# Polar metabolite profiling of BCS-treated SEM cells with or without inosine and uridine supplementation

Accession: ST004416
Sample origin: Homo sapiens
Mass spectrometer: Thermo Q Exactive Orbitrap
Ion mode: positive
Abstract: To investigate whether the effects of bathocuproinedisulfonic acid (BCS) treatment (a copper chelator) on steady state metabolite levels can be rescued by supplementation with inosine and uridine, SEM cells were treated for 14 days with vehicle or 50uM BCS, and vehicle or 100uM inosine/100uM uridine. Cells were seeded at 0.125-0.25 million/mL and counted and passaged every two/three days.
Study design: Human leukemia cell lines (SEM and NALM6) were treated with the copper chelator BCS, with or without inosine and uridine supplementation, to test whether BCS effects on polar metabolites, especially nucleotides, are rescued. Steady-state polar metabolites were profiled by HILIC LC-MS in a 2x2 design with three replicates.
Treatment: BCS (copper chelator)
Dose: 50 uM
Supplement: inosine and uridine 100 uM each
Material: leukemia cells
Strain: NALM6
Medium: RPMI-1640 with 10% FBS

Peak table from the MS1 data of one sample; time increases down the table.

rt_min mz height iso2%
11.43 289.980 6.5e4 -
11.43 393.290 5.3e4 -
11.43 735.571 5.1e4 -
11.43 203.062 5.1e4 -
11.43 254.084 5.1e4 -
11.45 317.049 7.2e5 -
11.45 523.972 6.9e5 12
11.45 215.016 4.6e5 -
11.45 621.568 3.4e5 -
11.45 310.008 3.3e5 -
11.45 356.082 2.2e5 -
11.45 297.056 2.1e5 -
11.45 357.042 2.0e5 -
11.45 97.027 1.6e5 -
11.45 710.649 1.3e5 -
11.45 176.995 1.3e5 -
11.45 335.060 1.2e5 -
11.45 621.940 1.1e5 -
11.45 352.087 1.0e5 -
11.45 604.923 8.0e4 -
11.45 216.196 7.8e4 -
11.45 97.991 7.0e4 -
11.45 309.165 6.9e4 -
11.45 299.039 6.2e4 -
11.45 985.970 5.8e4 -
11.47 405.007 1.5e5 -
11.47 340.019 8.5e4 -
11.47 360.113 5.3e4 -
11.49 292.982 2.3e5 -
11.49 621.693 2.2e5 -
11.49 824.971 2.0e5 -
11.49 181.090 1.1e5 -
11.49 390.036 8.2e4 -
11.49 365.049 6.3e4 -
11.51 846.944 1.9e5 -
11.51 127.039 1.2e5 -
11.51 455.102 6.6e4 -
11.51 868.925 5.9e4 -
11.51 144.138 5.7e4 -
11.51 178.071 5.1e4 -
11.53 264.071 3.0e5 -
11.53 163.079 8.8e4 -
11.53 207.005 8.0e4 -
11.53 416.985 7.2e4 -
11.55 400.969 1.8e5 -
11.55 417.969 1.6e5 -
11.55 702.980 1.3e5 -
11.55 680.998 1.1e5 -
11.55 246.061 7.4e4 -
11.57 362.985 8.0e5 -
11.57 384.967 1.5e5 -
11.57 363.066 1.4e5 -
11.57 269.029 1.3e5 -
11.57 205.155 8.3e4 -
11.57 710.792 5.1e4 -
11.57 172.097 5.0e4 -
11.59 74.096 7.3e5 -
11.59 439.938 6.0e4 -
11.59 114.066 6.0e4 -
11.59 118.091 5.2e4 -
11.59 323.013 5.1e4 -
11.59 524.125 4.9e4 -
11.61 249.108 1.5e5 -
11.61 296.097 1.2e5 -
11.61 275.087 1.2e5 -
11.61 340.348 5.6e4 -
11.61 268.103 5.4e4 -
11.63 606.084 5.3e5 -
11.63 482.934 7.2e4 -
11.63 426.966 6.4e4 -
11.63 157.170 5.3e4 -
11.63 209.077 4.9e4 -
11.65 440.962 7.9e4 -
11.67 154.086 6.2e4 -
11.67 137.071 5.6e4 -
11.67 212.087 5.2e4 -
11.69 371.013 9.4e4 -
11.69 247.045 6.8e4 -
11.69 628.065 6.0e4 -
11.71 621.192 3.3e5 -
11.71 112.050 8.6e4 -
11.71 228.232 6.3e4 -
11.71 96.044 5.2e4 -
11.73 278.087 5.6e5 -
11.73 232.081 3.0e5 -
11.73 260.076 1.2e5 -
11.73 206.066 9.6e4 -
11.73 148.080 7.0e4 -
11.73 220.647 6.9e4 -
11.73 191.066 6.8e4 -
11.73 178.071 5.2e4 -
11.73 103.058 5.1e4 -
11.75 353.003 1.6e5 -
11.75 368.082 9.7e4 -
11.75 435.219 6.3e4 -
11.77 709.933 8.5e5 -
11.77 231.097 6.2e5 -
11.77 257.077 3.4e5 -
11.77 321.092 2.7e5 -
11.77 369.249 2.7e5 -
11.77 320.061 2.3e5 -
11.77 277.103 2.3e5 -
11.77 275.087 2.1e5 -
11.77 398.995 1.6e5 -
11.77 213.087 1.4e5 -
11.77 505.069 1.4e5 -
11.77 522.988 8.7e4 -
11.77 381.082 7.1e4 -
11.77 214.071 6.8e4 -
11.77 155.081 6.5e4 -
11.77 147.080 5.7e4 -
11.79 266.050 9.2e5 -
11.79 505.960 8.5e5 15
11.79 249.024 6.5e5 -
11.79 710.220 6.3e5 -
11.79 621.317 5.2e5 -
11.79 239.066 2.7e5 -
11.79 271.006 2.7e5 -
11.79 546.988 2.2e5 -
11.79 319.077 2.2e5 -
11.79 286.979 1.7e5 -
11.79 527.941 9.1e4 -
11.79 488.124 6.1e4 -
11.79 502.243 5.2e4 -
11.79 212.106 5.2e4 -
11.81 400.088 1.0e6 -
11.81 378.066 7.1e5 -
11.81 621.442 4.9e5 -
11.81 710.363 4.1e5 -
11.81 382.078 2.4e5 -
11.81 112.051 1.2e5 -
11.81 560.125 5.9e4 -
11.81 106.086 4.9e4 -
11.83 710.076 7.8e5 -
11.83 383.022 5.6e5 -
11.83 399.092 2.8e5 -
11.83 464.081 8.5e4 -
11.83 233.027 6.1e4 -
11.85 306.093 1.0e6 -
11.85 263.087 3.2e5 -
11.85 328.075 2.0e5 -
11.85 405.044 1.9e5 -
11.85 705.795 1.0e5 -
11.85 181.991 8.1e4 -
11.85 409.059 5.6e4 -
11.85 429.289 5.6e4 -
11.85 76.039 5.2e4 -
11.85 294.115 5.0e4 -
11.87 828.089 4.9e5 -
11.87 315.174 9.5e4 -
11.87 344.227 8.3e4 -
11.87 828.923 6.7e4 -
11.87 404.048 4.9e4 -
11.89 823.595 1.2e5 -
11.89 831.920 6.5e4 -
11.91 215.081 1.5e5 -
11.91 146.980 1.4e5 -
11.91 137.071 5.5e4 -
11.91 189.196 5.2e4 -
11.92 993.506 2.0e5 -
11.92 302.243 1.6e5 -
11.92 345.050 1.0e5 -
11.92 823.762 1.0e5 -
11.92 172.116 6.1e4 -
11.92 320.001 5.9e4 -
11.92 218.988 5.3e4 -
11.92 241.154 5.0e4 -
11.92 247.088 5.0e4 -
11.94 993.706 2.3e5 -
11.94 438.220 6.7e4 -
11.94 130.123 4.9e4 -
11.96 176.139 3.9e5 -
11.96 827.754 2.0e5 -
11.96 463.071 7.8e4 -
11.96 129.139 6.6e4 -
11.96 254.084 6.1e4 -
11.98 402.087 1.1e6 -
11.98 407.043 7.1e5 -
11.98 828.423 4.1e5 -
11.98 709.647 3.3e5 -
11.98 278.087 3.2e5 -
11.98 231.097 3.1e5 -
11.98 480.098 2.5e5 -
11.98 249.108 1.9e5 -
11.98 185.129 1.4e5 -
11.98 423.017 1.1e5 -
11.98 304.023 1.0e5 -
11.98 303.082 9.4e4 -
11.98 230.027 7.1e4 -
11.98 271.226 5.3e4 -
11.98 72.044 5.3e4 -
12.00 284.991 9.9e4 -
12.00 327.032 5.5e4 -
12.02 827.922 4.4e5 -
12.02 243.965 3.4e5 -
12.02 993.907 1.6e5 -
12.02 993.305 1.5e5 -
12.02 485.053 1.0e5 -
12.02 823.427 7.8e4 -
12.02 831.752 6.2e4 -
12.02 259.939 6.0e4 -
12.04 321.045 1.4e5 -
12.04 286.248 1.2e5 -
12.04 367.050 9.1e4 -
12.04 443.304 6.0e4 -
12.04 227.212 5.2e4 -
12.06 182.081 5.6e4 -
12.06 407.985 5.5e4 -
12.08 206.055 1.3e5 -
12.08 994.108 1.2e5 -
12.08 396.394 1.1e5 -
12.08 435.076 7.9e4 -
12.08 343.027 6.8e4 -
12.08 464.940 6.4e4 -
12.08 214.032 5.7e4 -
12.08 89.107 5.2e4 -
12.08 250.051 5.1e4 -
12.08 163.148 4.9e4 -
12.10 334.076 1.6e5 -
12.10 828.757 1.6e5 -
12.10 184.070 9.2e4 -
12.10 250.038 7.2e4 -
12.10 383.217 5.2e4 -
12.12 385.060 5.6e4 -
12.14 709.790 6.0e5 -
12.14 286.055 1.1e5 -
12.14 340.027 1.0e5 -
12.14 503.064 9.2e4 -
12.14 705.794 5.5e4 -
12.14 86.096 4.9e4 -
12.16 322.295 5.1e4 -
12.16 357.249 5.1e4 -
12.16 447.346 5.1e4 -
12.16 254.211 5.1e4 -
12.18 536.007 6.2e4 -
12.18 406.145 5.3e4 -
12.18 387.076 5.2e4 -
12.18 712.362 4.9e4 -
12.20 710.506 2.4e5 -
12.20 621.067 1.7e5 -
12.20 445.098 1.3e5 -
12.20 451.050 1.1e5 -
12.20 411.057 7.6e4 -
12.20 475.069 7.2e4 -
12.20 453.087 7.0e4 -
12.20 498.109 6.6e4 -
12.20 280.100 5.0e4 -
12.22 446.094 5.2e5 -
12.22 135.102 6.8e4 -
12.24 409.058 9.4e4 -
12.24 473.032 8.5e4 -
12.24 710.792 7.9e4 -
12.24 463.121 7.2e4 -
12.24 191.139 7.2e4 -
12.26 70.065 1.3e5 -
12.26 157.074 8.3e4 -
12.26 164.091 6.3e4 -
12.26 377.011 6.2e4 -
12.28 115.087 5.4e5 -
12.28 617.696 6.9e4 -
12.30 152.056 1.6e5 -
12.34 339.055 2.7e5 -
12.34 988.882 1.4e5 -
12.34 386.092 7.3e4 -
12.34 133.101 4.9e4 -
12.40 363.055 2.9e5 -
12.40 988.528 1.5e5 -
12.40 545.984 1.1e5 -
12.40 583.964 6.0e4 -
12.40 256.100 5.7e4 -
12.42 547.966 2.5e5 -
12.42 385.037 1.3e5 -
12.42 564.976 7.6e4 -
12.42 170.081 5.1e4 -
12.44 586.993 7.9e5 15
12.44 562.993 2.7e5 -
12.44 243.158 2.0e5 -
12.44 988.587 1.9e5 -
12.44 380.082 1.0e5 -
12.44 643.937 8.5e4 -
12.44 470.114 7.2e4 -
12.44 605.004 6.4e4 -
12.44 665.919 5.9e4 -
12.44 406.097 5.0e4 -
12.46 152.057 3.2e5 -
12.46 988.998 1.0e5 -
12.46 933.833 9.9e4 -
12.46 118.090 7.6e4 -
12.46 97.991 6.0e4 -
12.46 585.959 5.8e4 -
12.46 431.933 5.3e4 -
12.48 368.082 1.3e5 -
12.48 988.822 1.2e5 -
12.48 933.890 1.1e5 -
12.48 415.074 9.6e4 -
12.48 345.044 6.9e4 -
12.48 401.011 6.3e4 -
12.48 155.010 5.1e4 -
12.50 563.977 3.6e5 -
12.50 988.646 2.6e5 -
12.50 988.705 1.8e5 -
12.50 567.947 1.6e5 -
12.50 933.779 1.4e5 -
12.50 988.352 1.3e5 -
12.50 988.941 9.0e4 -
12.50 351.055 8.4e4 -
12.50 186.149 5.1e4 -
12.52 399.100 4.3e5 -
12.52 255.097 3.4e5 -
12.52 435.171 1.5e5 -
12.52 621.943 9.2e4 -
12.52 567.963 6.7e4 -
12.52 933.665 6.3e4 -
12.52 561.947 4.9e4 -
12.54 988.763 1.6e5 -
12.54 933.722 1.5e5 -
12.54 933.611 1.1e5 -
12.54 988.470 1.0e5 -
12.54 565.976 5.9e4 -
12.56 347.071 3.0e5 -
12.58 373.037 6.5e4 -
12.59 189.135 6.8e4 -
12.63 988.410 1.5e5 -
12.63 706.224 9.1e4 -
12.63 934.111 6.7e4 -
12.65 144.102 3.4e5 -
12.71 393.004 1.2e5 -
12.71 545.983 9.8e4 -
12.71 407.043 5.4e4 -
12.73 348.055 6.5e4 -
12.75 161.128 9.9e5 -
12.75 371.021 7.1e5 -
12.75 386.995 1.6e5 -
12.77 490.971 6.1e4 -
12.79 331.029 2.4e5 -
12.79 933.778 1.0e5 -
12.79 172.982 5.3e4 -
12.87 88.022 5.1e4 -
12.89 175.144 6.9e4 -
12.91 215.016 5.2e4 -
12.93 338.071 7.1e4 -
12.93 340.348 5.3e4 -
12.93 247.165 5.0e4 -
12.95 216.632 7.0e4 -
12.97 234.982 9.5e4 -
12.97 390.958 5.5e4 -
12.99 706.224 7.4e4 -
12.99 247.088 6.3e4 -
12.99 214.032 5.2e4 -
13.01 343.027 5.7e4 -
13.03 377.011 7.7e4 -
13.05 711.933 6.8e4 -
13.05 232.093 6.1e4 -
13.07 339.055 2.0e5 -
13.09 361.037 5.2e5 -
13.11 119.086 1.9e5 -
13.11 369.053 7.5e4 -
13.11 322.093 5.7e4 -
13.13 347.072 5.8e5 -
13.13 367.134 2.8e5 -
13.13 429.289 5.3e4 -
13.15 380.129 4.4e5 -
13.15 276.071 3.8e5 -
13.15 286.055 3.5e5 -
13.15 194.045 2.6e5 -
13.15 212.055 1.9e5 -
13.15 464.007 1.7e5 -
13.15 73.902 8.5e4 -
13.15 857.269 8.3e4 -
13.15 353.119 6.7e4 -
13.15 712.362 5.4e4 -
13.15 166.050 5.4e4 -
13.15 129.018 5.4e4 -
13.15 687.109 5.0e4 -
13.15 382.014 5.0e4 -
13.17 366.040 3.1e5 -
13.17 441.134 2.4e5 -
13.17 258.060 2.1e5 -
13.17 425.140 1.5e5 -
13.17 362.029 1.2e5 -
13.19 555.146 2.8e5 -
13.19 240.050 8.7e4 -
13.19 492.182 7.2e4 -
13.21 247.184 1.5e5 -
13.21 988.587 8.7e4 -
13.21 710.649 8.5e4 -
13.21 388.022 7.9e4 -
13.21 779.882 6.9e4 -
13.23 714.558 2.7e5 -
13.23 659.900 7.7e4 -
13.23 250.051 6.6e4 -
13.23 828.756 5.3e4 -
13.23 96.044 5.0e4 -
13.25 714.725 3.3e5 -
13.25 714.474 1.5e5 -
13.25 419.081 1.0e5 -
13.25 468.182 8.6e4 -
13.25 155.082 5.1e4 -
13.27 779.790 1.1e5 -
13.29 714.641 2.7e5 -
